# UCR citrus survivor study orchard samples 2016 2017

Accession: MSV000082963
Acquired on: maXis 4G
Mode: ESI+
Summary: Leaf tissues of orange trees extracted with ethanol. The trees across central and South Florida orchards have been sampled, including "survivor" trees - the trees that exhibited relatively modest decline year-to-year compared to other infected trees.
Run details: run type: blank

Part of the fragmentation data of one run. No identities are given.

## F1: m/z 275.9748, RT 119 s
mass,RelativeIntensity
172.081,0.050
178.929,0.059
199.923,0.052
200.922,0.052
208.927,0.055
211.981,0.073
216.968,0.050
222.932,0.050
229.058,0.097
229.999,0.064
231.926,0.052
234.902,0.088
234.951,1.000
236.932,0.052
248.945,0.066
251.933,0.100
252.917,0.050
252.955,0.256
257.967,0.251
259.960,0.050
270.977,0.055
275.978,0.057

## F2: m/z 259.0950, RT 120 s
mass,RelativeIntensity
86.093,0.106
142.980,0.094
177.048,0.103
189.062,0.112
200.924,0.076
201.051,0.159
203.070,0.103
205.048,0.226
214.939,0.121
216.933,0.112
218.930,0.103
227.070,0.185
229.049,0.273
234.043,0.121
234.949,0.409
235.078,0.085
236.950,0.082
239.970,0.082
252.956,0.273
253.953,0.121
254.954,0.135
259.093,1.000

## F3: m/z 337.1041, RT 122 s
mass,RelativeIntensity
131.964,0.053
216.894,0.053
251.029,0.050
258.854,0.060
260.909,0.045
264.860,0.063
272.905,0.068
272.934,0.045
277.909,0.083
286.931,0.050
290.898,0.063
290.959,0.058
294.913,0.081
297.913,0.065
299.888,0.053
312.928,0.330
319.275,0.065
319.853,0.065
323.383,0.055
330.881,0.073
333.191,0.045
337.101,1.000

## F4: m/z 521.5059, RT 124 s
mass,RelativeIntensity
310.906,0.022
428.839,0.024
451.495,0.049
464.879,0.021
498.434,0.029
498.495,0.701
498.669,0.020
498.744,0.028
498.991,0.156
499.484,0.023
507.445,0.032
507.498,1.000
508.003,0.207
508.504,0.050
509.995,0.163
510.499,0.025
516.503,0.085
519.010,0.124
519.500,0.035

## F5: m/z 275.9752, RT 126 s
mass,RelativeIntensity
158.996,0.069
170.958,0.075
180.940,0.069
181.129,0.072
190.130,0.069
198.931,0.060
215.019,0.084
216.953,0.081
219.928,0.087
229.081,0.105
229.991,0.153
230.087,0.078
234.901,0.057
234.951,1.000
235.947,0.150
240.933,0.069
251.075,0.060
252.960,0.165
253.962,0.072
254.941,0.057
257.960,0.114
266.960,0.075

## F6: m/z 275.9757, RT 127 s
mass,RelativeIntensity
170.964,0.060
180.944,0.086
188.914,0.065
188.976,0.065
191.971,0.070
198.939,0.114
203.935,0.057
210.946,0.052
210.969,0.068
211.063,0.070
211.991,0.096
216.942,0.117
229.082,0.083
230.998,0.068
233.909,0.104
234.950,1.000
236.949,0.073
237.013,0.068
242.923,0.070
252.960,0.408
257.967,0.273
262.112,0.068

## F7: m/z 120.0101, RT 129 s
mass,RelativeIntensity
96.996,0.158
97.019,0.152
120.011,1.000

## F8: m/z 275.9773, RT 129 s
mass,RelativeIntensity
84.959,0.063
118.993,0.128
170.960,0.063
198.958,0.099
200.937,0.069
200.968,0.063
206.988,0.102
211.986,0.066
216.942,0.072
216.974,0.099
229.998,0.143
230.084,0.069
234.948,1.000
235.957,0.066
236.950,0.200
245.045,0.078
248.916,0.087
252.961,0.134
257.963,0.221
267.978,0.063
270.973,0.072
274.109,0.113

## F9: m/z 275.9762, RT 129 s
mass,RelativeIntensity
134.944,0.103
167.937,0.103
198.965,0.299
201.921,0.081
216.919,0.081
216.971,0.089
218.925,0.133
222.946,0.133
229.086,0.085
229.933,0.085
229.999,0.173
234.951,1.000
235.947,0.140
247.079,0.096
247.988,0.089
252.931,0.159
252.958,0.302
253.956,0.133
257.944,0.144
257.970,0.306
269.868,0.092
270.970,0.107

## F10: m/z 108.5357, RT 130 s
mass,RelativeIntensity
77.998,0.137
87.007,0.124
96.009,0.359
97.515,0.145
98.511,1.000

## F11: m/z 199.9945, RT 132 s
mass,RelativeIntensity
84.959,0.044
106.990,0.196
124.967,0.066
124.997,0.081
140.959,0.089
158.002,0.166
158.952,0.066
174.972,0.092
175.972,0.170
176.013,0.203
176.975,0.343
180.908,0.103
181.976,0.089
187.058,0.114
194.057,0.078
194.994,0.221
199.995,1.000

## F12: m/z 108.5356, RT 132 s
mass,RelativeIntensity
96.008,0.261
98.512,1.000

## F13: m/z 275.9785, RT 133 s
mass,RelativeIntensity
84.956,0.079
118.944,0.091
138.964,0.085
170.932,0.076
170.965,0.088
198.934,0.082
198.959,0.137
206.979,0.073
212.064,0.088
222.225,0.094
229.997,0.108
230.932,0.076
231.095,0.096
234.953,0.573
236.944,0.120
252.961,0.631
253.927,0.076
253.957,0.205
254.018,0.079
257.968,1.000
258.971,0.149
266.951,0.079

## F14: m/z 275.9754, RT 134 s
mass,RelativeIntensity
125.071,0.081
152.954,0.066
180.990,0.081
216.939,0.069
217.967,0.111
229.088,0.075
229.990,0.201
230.083,0.081
230.925,0.096
232.933,0.096
232.963,0.075
234.951,1.000
235.939,0.081
236.945,0.129
239.936,0.072
252.956,0.584
257.973,0.254
259.098,0.081
271.005,0.075
273.066,0.093
273.951,0.090
275.975,0.072

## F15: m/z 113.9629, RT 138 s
mass,RelativeIntensity
90.946,0.345
98.527,0.116
101.525,0.092
110.529,0.092
113.962,1.000

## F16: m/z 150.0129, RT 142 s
mass,RelativeIntensity
88.965,0.064
89.059,0.083
109.959,0.061
118.006,0.095
127.000,0.110
131.926,0.055
131.975,0.043
132.000,0.159
146.032,0.122
150.013,1.000

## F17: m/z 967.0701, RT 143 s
mass,RelativeIntensity
175.984,0.065
185.950,0.065
359.943,0.055
577.396,0.085
645.088,0.067
677.985,0.081
683.700,0.079
762.997,0.055
765.656,0.058
787.155,0.076
790.009,0.074
790.678,0.062
833.768,0.060
837.075,0.060
883.153,0.085
889.651,0.079
921.905,0.067
922.013,1.000
922.119,0.055
922.991,0.109
923.012,0.118
924.035,0.106

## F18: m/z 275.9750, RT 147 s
mass,RelativeIntensity
156.972,0.067
167.931,0.059
174.074,0.048
180.018,0.056
180.948,0.056
211.984,0.118
213.917,0.048
216.941,0.147
216.966,0.164
229.052,0.048
229.078,0.056
229.991,0.062
234.950,1.000
236.941,0.054
240.982,0.067
244.930,0.070
251.912,0.083
252.960,0.448
255.063,0.072
257.968,0.295
258.956,0.070
259.915,0.064

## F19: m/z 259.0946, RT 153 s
mass,RelativeIntensity
133.977,0.044
163.964,0.046
172.965,0.082
173.962,0.066
187.046,0.048
189.055,0.065
198.916,0.057
202.082,0.042
205.049,0.101
216.942,0.077
217.048,0.052
227.073,0.043
229.053,0.075
234.943,0.153
235.941,0.077
236.943,0.056
243.102,0.063
244.929,0.044
248.937,0.046
252.955,0.119
254.961,0.075
259.093,1.000

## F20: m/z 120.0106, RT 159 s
mass,RelativeIntensity
95.011,0.146
96.994,0.395
120.011,1.000

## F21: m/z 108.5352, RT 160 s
mass,RelativeIntensity
87.005,0.176
88.008,0.099
96.009,0.166
97.514,0.205
97.564,0.102
98.482,0.099
98.511,1.000
98.611,0.042

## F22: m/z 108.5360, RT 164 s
mass,RelativeIntensity
87.003,0.169
95.023,0.074
96.009,0.079
97.515,0.224
98.511,1.000
100.346,0.029
104.529,0.095

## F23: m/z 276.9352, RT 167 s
mass,RelativeIntensity
117.993,0.076
135.941,0.083
168.992,0.148
170.964,0.080
180.950,0.076
213.909,0.106
215.011,0.091
216.939,0.235
216.972,0.110
218.932,0.087
228.970,0.072
229.080,0.076
231.899,0.083
234.950,1.000
249.947,0.167
251.932,0.087
252.959,0.470
253.012,0.076
253.963,0.099
254.909,0.087
257.079,0.087
257.967,0.375

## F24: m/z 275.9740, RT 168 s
mass,RelativeIntensity
117.996,0.109
120.977,0.097
152.958,0.109
167.996,0.081
169.933,0.128
175.000,0.078
179.022,0.109
198.971,0.132
211.925,0.089
216.936,0.225
221.124,0.085
229.088,0.089
229.999,0.260
232.967,0.085
233.006,0.116
234.950,1.000
235.952,0.217
236.946,0.190
246.899,0.089
252.961,0.291
257.964,0.415
269.920,0.109

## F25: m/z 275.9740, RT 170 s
mass,RelativeIntensity
152.941,0.068
159.971,0.074
198.936,0.093
203.936,0.071
213.921,0.071
214.097,0.093
216.944,0.083
224.926,0.071
229.982,0.133
230.855,0.089
234.949,1.000
235.948,0.145
236.939,0.074
236.958,0.080
239.931,0.083
252.902,0.074
252.962,0.556
253.916,0.093
253.964,0.176
254.957,0.127
257.966,0.083
261.923,0.096

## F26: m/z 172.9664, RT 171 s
mass,RelativeIntensity
84.962,0.045
112.080,0.096
122.016,0.128
132.006,0.256
149.995,0.105
150.016,1.000
168.022,0.156

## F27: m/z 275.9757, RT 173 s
mass,RelativeIntensity
81.070,0.107
99.987,0.065
162.067,0.073
180.948,0.099
198.956,0.088
203.938,0.095
215.069,0.084
216.945,0.225
216.967,0.088
229.083,0.187
231.928,0.076
234.916,0.126
234.951,1.000
235.953,0.050
251.943,0.088
252.960,0.305
253.013,0.092
253.950,0.076
257.967,0.103
259.937,0.095
259.957,0.099
274.137,0.088

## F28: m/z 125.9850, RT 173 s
mass,RelativeIntensity
84.958,1.000
86.965,0.110
99.002,0.088
102.969,0.188
120.964,0.096

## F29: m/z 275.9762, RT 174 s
mass,RelativeIntensity
99.989,0.140
124.047,0.070
164.914,0.089
188.071,0.063
198.931,0.171
198.956,0.127
205.943,0.136
211.984,0.146
213.924,0.070
216.941,0.165
216.965,0.070
228.962,0.098
230.926,0.197
231.915,0.070
234.896,0.067
234.952,1.000
238.914,0.098
252.950,0.152
257.964,0.276
267.218,0.098
274.175,0.076
275.976,0.098

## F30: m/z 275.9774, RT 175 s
mass,RelativeIntensity
99.986,0.129
102.969,0.084
118.002,0.116
121.105,0.106
130.156,0.080
160.989,0.080
168.923,0.109
170.961,0.074
180.952,0.080
198.927,0.180
214.047,0.087
215.022,0.106
217.140,0.093
229.086,0.138
229.994,0.228
231.924,0.109
234.952,1.000
235.951,0.071
252.957,0.492
253.002,0.158
257.969,0.309
275.977,0.132

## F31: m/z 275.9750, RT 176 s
mass,RelativeIntensity
154.976,0.095
170.957,0.088
173.095,0.085
211.975,0.099
216.934,0.177
217.944,0.088
218.937,0.105
229.932,0.085
229.994,0.303
230.931,0.088
234.952,1.000
236.951,0.085
246.918,0.105
252.963,0.636
253.007,0.248
254.173,0.122
254.940,0.095
257.970,0.364
258.971,0.109
259.967,0.139
267.960,0.102
274.298,0.112

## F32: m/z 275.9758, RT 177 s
mass,RelativeIntensity
84.967,0.114
99.985,0.091
148.015,0.136
197.009,0.114
211.979,0.091
216.938,0.200
218.964,0.132
228.968,0.164
229.993,0.100
234.081,0.082
234.950,1.000
235.920,0.100
237.956,0.150
243.996,0.123
248.933,0.105
249.942,0.195
251.916,0.114
252.962,0.177
253.018,0.118
254.949,0.241
257.970,0.409
262.092,0.127

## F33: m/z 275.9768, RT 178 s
mass,RelativeIntensity
99.991,0.110
149.010,0.110
191.065,0.073
198.933,0.155
198.961,0.066
215.035,0.079
216.931,0.126
217.939,0.120
224.996,0.088
228.952,0.088
229.078,0.066
229.989,0.104
230.929,0.107
233.136,0.110
234.950,1.000
235.948,0.095
248.012,0.063
252.965,0.249
257.969,0.186
258.965,0.167
259.251,0.101
260.127,0.082

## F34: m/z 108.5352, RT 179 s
mass,RelativeIntensity
87.004,1.000
95.991,0.354
96.009,0.937
103.999,0.354

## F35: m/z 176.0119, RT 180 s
mass,RelativeIntensity
80.990,0.555
84.961,0.583
106.988,0.472
125.004,0.639
127.000,0.305
130.008,0.805
132.001,0.750
136.987,0.555
156.961,0.805
157.962,0.833
158.004,0.583
176.015,1.000

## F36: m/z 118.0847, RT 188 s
mass,RelativeIntensity
98.973,0.053
118.085,1.000

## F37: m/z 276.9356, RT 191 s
mass,RelativeIntensity
99.989,0.130
126.007,0.073
154.944,0.060
170.959,0.143
178.029,0.086
198.954,0.116
214.917,0.066
216.930,0.163
216.972,0.116
217.024,0.143
229.094,0.113
229.992,0.076
230.920,0.076
234.950,1.000
235.952,0.173
236.954,0.083
248.951,0.100
250.938,0.086
252.962,0.326
253.954,0.090
257.966,0.239
258.965,0.179

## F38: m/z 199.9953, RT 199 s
mass,RelativeIntensity
114.973,0.063
116.975,0.057
125.125,0.066
130.004,0.057
134.987,0.069
153.953,0.046
155.974,0.057
157.962,0.054
158.000,0.089
158.970,0.149
163.174,0.077
168.050,0.072
174.972,0.117
175.070,0.054
175.972,0.163
176.015,0.364
176.980,0.218
185.048,0.075
190.042,0.075
194.991,0.172
197.059,0.100
199.997,1.000

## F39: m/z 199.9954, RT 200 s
mass,RelativeIntensity
106.987,0.103
125.004,0.074
153.035,0.095
158.003,0.502
158.974,0.321
159.971,0.111
174.974,0.156
175.972,0.202
176.020,0.062
176.198,0.058
176.980,0.206
177.973,0.086
181.052,0.132
181.982,0.140
185.044,0.148
187.109,0.099
193.983,0.202
194.945,0.103
194.982,0.198
195.944,0.095
195.997,0.128
199.996,1.000

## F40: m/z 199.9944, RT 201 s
mass,RelativeIntensity
106.990,0.072
122.942,0.066
125.002,0.072
152.994,0.047
158.002,0.407
158.959,0.158
162.935,0.030
167.024,0.058
174.981,0.036
175.969,0.053
176.008,0.233
176.981,0.354
177.965,0.061
181.070,0.083
181.956,0.064
183.072,0.053
183.147,0.064
194.016,0.078
199.996,1.000

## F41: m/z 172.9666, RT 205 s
mass,RelativeIntensity
84.961,0.088
122.020,0.246
127.005,0.088
132.001,0.287
136.928,0.066
146.067,0.110
148.048,0.081
148.980,0.074
149.020,0.305
150.013,1.000
151.039,0.110
161.026,0.070

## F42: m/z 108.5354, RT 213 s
mass,RelativeIntensity
87.000,0.167
98.511,1.000
99.015,0.086
101.894,0.056

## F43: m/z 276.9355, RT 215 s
mass,RelativeIntensity
84.959,0.069
90.970,0.063
99.985,0.078
117.995,0.104
130.879,0.060
151.039,0.069
165.985,0.096
184.130,0.099
198.885,0.096
198.934,0.084
198.957,0.164
201.928,0.057
213.925,0.194
216.940,0.313
216.979,0.134
230.002,0.164
234.951,1.000
248.940,0.104
253.013,0.119
257.960,0.137
258.971,0.060
266.072,0.122

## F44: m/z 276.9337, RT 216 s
mass,RelativeIntensity
99.986,0.172
175.969,0.116
180.922,0.083
194.015,0.073
211.994,0.089
216.935,0.145
216.978,0.059
219.025,0.083
223.928,0.076
230.000,0.135
230.927,0.092
234.949,1.000
235.946,0.168
242.943,0.109
251.017,0.069
252.964,0.304
255.086,0.066
257.823,0.063
257.967,0.116
259.962,0.096
275.162,0.116
276.931,0.066

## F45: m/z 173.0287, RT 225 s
mass,RelativeIntensity
96.989,0.079
110.957,0.033
125.988,0.076
132.001,0.130
133.984,0.045
148.011,0.073
149.937,0.073
150.013,1.000
153.062,0.109
161.035,0.076
166.037,0.079

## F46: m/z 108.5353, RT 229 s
mass,RelativeIntensity
86.005,0.089
87.006,0.092
88.700,0.079
96.006,0.165
97.511,0.145
98.511,1.000

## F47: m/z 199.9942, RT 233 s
mass,RelativeIntensity
101.063,0.063
120.948,0.060
140.959,0.168
144.982,0.095
155.107,0.070
157.998,0.181
158.969,0.194
161.092,0.079
174.985,0.070
175.969,0.070
175.984,0.095
176.012,0.473
176.971,0.492
177.011,0.063
178.973,0.076
183.147,0.095
188.072,0.098
194.993,0.083
196.028,0.092
196.104,0.070
196.985,0.086
199.995,1.000

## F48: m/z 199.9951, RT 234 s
mass,RelativeIntensity
81.098,0.058
84.958,0.083
140.957,0.090
156.983,0.076
157.957,0.122
158.004,0.417
158.963,0.183
174.106,0.086
175.971,0.180
176.012,0.212
176.976,0.687
177.980,0.079
178.060,0.144
179.019,0.079
180.948,0.076
181.985,0.122
188.141,0.068
194.037,0.115
194.977,0.162
194.999,0.115
196.997,0.083
199.994,1.000

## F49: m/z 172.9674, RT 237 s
mass,RelativeIntensity
84.958,0.068
88.013,0.055
108.982,0.039
122.021,0.129
130.007,0.155
132.001,0.071
140.996,0.058
143.985,0.065
149.988,0.068
150.014,1.000
151.021,0.055
156.991,0.110
166.997,0.049
168.042,0.097
170.041,0.084

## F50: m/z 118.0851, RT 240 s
mass,RelativeIntensity
90.948,0.114
115.009,0.060
118.084,1.000

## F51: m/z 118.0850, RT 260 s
mass,RelativeIntensity
78.983,0.095
115.496,0.095
118.086,1.000

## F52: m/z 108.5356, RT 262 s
mass,RelativeIntensity
87.002,0.110
91.615,0.123
95.030,0.120
96.016,0.085
97.514,0.318
98.511,1.000
105.586,0.053

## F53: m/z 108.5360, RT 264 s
mass,RelativeIntensity
87.004,1.000
96.010,0.378
97.996,0.317
100.107,0.134

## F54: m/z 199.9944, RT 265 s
mass,RelativeIntensity
105.030,0.106
106.991,0.061
115.010,0.140
122.945,0.087
134.985,0.129
140.960,0.061
158.003,0.121
171.111,0.091
174.975,0.140
175.975,0.091
176.010,0.064
176.974,0.231
177.016,0.083
177.978,0.076
192.980,0.072
194.940,0.076
195.976,0.076
199.995,1.000

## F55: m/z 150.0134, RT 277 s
mass,RelativeIntensity
103.995,0.051
122.018,0.111
127.027,0.108
128.021,0.054
132.001,0.307
147.001,0.076
150.012,1.000

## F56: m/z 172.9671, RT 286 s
mass,RelativeIntensity
107.027,0.122
107.993,0.114
122.022,0.118
130.002,0.052
132.000,0.087
141.954,0.079
142.972,0.127
149.021,0.201
149.938,0.074
150.010,1.000
160.814,0.083
166.988,0.148
169.054,0.153
170.957,0.096

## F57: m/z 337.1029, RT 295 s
mass,RelativeIntensity
260.889,0.092
272.882,0.037
290.897,0.044
294.903,0.109
298.958,0.119
310.909,0.116
312.925,0.156
313.921,0.041
320.898,0.044
334.862,0.068
337.101,1.000

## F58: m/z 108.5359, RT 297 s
mass,RelativeIntensity
86.966,0.059
97.516,0.121
98.511,1.000
98.536,0.102

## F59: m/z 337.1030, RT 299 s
mass,RelativeIntensity
121.099,0.110
152.935,0.078
175.029,0.138
197.013,0.124
240.867,0.078
250.936,0.110
258.904,0.152
276.902,0.110
284.078,0.089
290.896,0.085
291.899,0.099
292.014,0.121
293.058,0.089
296.912,0.202
299.906,0.089
307.988,0.110
312.920,0.135
314.915,0.089
316.386,0.089
327.911,0.103
331.929,0.106
337.108,1.000

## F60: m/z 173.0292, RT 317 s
mass,RelativeIntensity
131.928,0.075
131.999,0.067
138.928,0.079
150.014,1.000
151.943,0.067
155.978,0.104
156.972,0.183
